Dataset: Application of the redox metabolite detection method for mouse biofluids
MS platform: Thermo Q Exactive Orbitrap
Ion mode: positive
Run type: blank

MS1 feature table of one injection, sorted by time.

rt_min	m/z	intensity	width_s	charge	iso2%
16.78	211.133	1.2e4	24	-	-
16.80	215.973	1.9e4	24	-	-
16.80	250.051	1.7e4	103	-	-
16.80	145.019	1.7e4	24	-	-
16.80	284.221	1.5e4	29	-	-
16.80	221.074	1.5e4	18	-	-
16.80	174.112	1.4e4	12	-	-
16.80	199.000	1.2e4	8	-	-
16.83	219.971	1.8e4	21	-	-
16.85	220.199	1.8e4	21	-	-
16.85	170.154	1.7e4	11	-	-
16.85	338.908	1.7e4	15	-	-
16.85	180.102	1.7e4	15	-	-
16.85	535.264	1.6e4	9	-	-
16.85	240.232	1.2e4	17	-	-
16.88	166.107	2.0e4	44	-	-
16.88	200.201	2.0e4	196	-	-
16.88	342.169	1.8e4	12	-	-
16.88	624.235	1.7e4	15	-	-
16.90	170.117	1.9e4	106	-	-
16.90	197.117	1.8e4	21	-	-
16.90	274.959	1.4e4	29	-	-
16.90	108.081	1.1e4	12	-	-
16.93	352.937	2.1e4	154	-	-
16.93	283.225	1.6e4	18	-	-
16.93	225.148	1.5e4	17	-	-
16.93	131.107	1.4e4	12	-	-
16.93	196.126	1.2e4	14	-	-
16.93	152.100	1.2e4	9	-	-
16.93	155.081	1.2e4	12	-	-
16.95	440.875	1.7e4	20	-	-
16.95	194.154	1.6e4	27	-	-
16.95	172.141	1.4e4	32	-	-
16.98	111.055	1.7e4	39	-	-
16.98	352.910	1.5e4	50	-	-
16.98	353.934	1.5e4	48	-	-
16.98	292.907	1.5e4	11	-	-
16.98	198.949	1.3e4	17	-	-
17.00	390.877	2.2e4	142	-	-
17.00	83.060	1.8e4	24	-	-
